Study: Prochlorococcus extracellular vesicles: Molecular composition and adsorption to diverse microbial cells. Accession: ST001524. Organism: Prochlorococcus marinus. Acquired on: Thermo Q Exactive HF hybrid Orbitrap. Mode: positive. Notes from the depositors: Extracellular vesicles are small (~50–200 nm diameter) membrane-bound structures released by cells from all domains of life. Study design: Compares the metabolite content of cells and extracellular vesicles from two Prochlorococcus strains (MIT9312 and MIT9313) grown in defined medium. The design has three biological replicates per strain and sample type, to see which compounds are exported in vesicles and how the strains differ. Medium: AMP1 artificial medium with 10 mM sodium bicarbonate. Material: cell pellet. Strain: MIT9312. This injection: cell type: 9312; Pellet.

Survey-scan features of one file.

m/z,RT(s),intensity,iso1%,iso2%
118.086,473,1.7e7,5,-
133.099,476,9.3e5,-,-
104.071,479,2.5e6,-,-
141.113,480,8.4e7,0,-
112.087,483,6.3e6,-,-
98.072,483,6.2e6,-,-
97.077,483,4.8e6,6,-
124.087,483,2.0e6,-,-
110.072,483,2.0e6,-,-
101.071,483,1.6e6,5,-
111.092,483,1.1e6,-,-
119.082,483,1.0e6,-,-
103.087,483,9.6e5,-,-
136.087,483,8.7e5,-,-
142.117,484,5.5e6,3,-
220.118,484,9.5e5,12,-
153.077,485,8.7e5,7,5
133.076,494,1.8e6,8,-
202.180,494,1.7e6,11,-
87.092,494,1.0e6,-,-
123.041,495,3.1e6,4,14
139.018,497,7.5e5,-,-
164.067,499,8.9e6,3,14
165.067,499,9.2e5,-,-
205.097,499,8.6e5,-,-
188.071,499,8.1e5,13,-
268.104,502,9.6e5,13,-
222.112,503,3.9e6,14,-
130.123,503,1.2e6,8,-
122.072,504,1.5e6,6,-
244.093,506,1.2e6,11,-
112.051,508,2.2e6,5,-
182.067,511,3.7e6,6,-
158.154,515,6.0e6,9,-
152.057,518,1.5e7,5,-
101.071,532,8.7e5,-,-
389.083,535,1.5e6,26,51
306.178,535,8.2e5,12,-
166.072,536,3.0e8,6,-
188.054,536,6.0e6,7,-
167.070,536,5.4e6,7,-
265.045,536,1.4e6,-,-
165.065,536,1.4e6,-,-
331.137,536,1.1e6,12,-
96.056,536,7.9e5,5,-
353.119,536,7.9e5,15,-
124.051,536,7.8e5,-,-
198.062,536,7.3e5,7,-
97.077,537,2.3e6,-,-
229.081,537,7.6e5,-,-
182.140,538,1.0e6,9,-
121.051,538,9.7e5,-,-
164.057,539,1.9e6,5,-
138.077,539,7.3e5,-,-
220.118,546,1.8e6,10,-
212.095,549,2.2e7,7,-
152.057,561,9.5e5,6,-
178.123,562,4.6e6,12,-
284.099,562,1.0e6,11,-
116.071,567,9.1e6,6,-
154.072,575,4.8e6,6,-
194.118,575,2.9e6,11,-
136.076,585,9.4e5,-,-
182.081,586,3.3e6,9,-
179.041,589,1.3e6,-,-
177.043,590,1.4e6,-,-
338.050,591,4.2e6,-,-
340.047,591,3.4e6,-,-
446.054,591,2.8e6,-,-
444.057,591,2.4e6,-,-
336.053,591,2.1e6,-,-
342.044,591,1.5e6,-,-
501.054,591,1.5e6,-,-
497.060,591,1.5e6,-,-
442.060,591,9.3e5,-,-
554.057,591,8.7e5,58,45
710.071,591,8.1e5,-,-
283.050,591,7.5e5,-,-
707.076,592,2.0e6,-,-
448.051,592,1.8e6,-,-
716.061,592,1.2e6,-,-
660.064,592,7.3e5,-,-
717.061,593,9.0e6,6,45
393.050,593,1.2e6,-,-
713.067,594,2.0e7,9,80
711.070,594,1.6e7,10,-
709.073,594,8.4e6,-,-
499.057,594,2.0e6,-,-
391.053,594,1.2e6,-,-
721.055,594,1.2e6,-,-
552.060,594,1.1e6,-,-
553.059,594,9.7e5,-,-
287.044,594,7.3e5,-,-
503.051,594,7.3e5,-,-
285.047,595,1.1e6,-,-
194.010,596,2.9e6,11,83
416.177,596,1.6e7,17,3
240.109,596,4.3e6,9,1
474.124,597,1.7e6,26,43
198.011,597,1.6e6,7,34
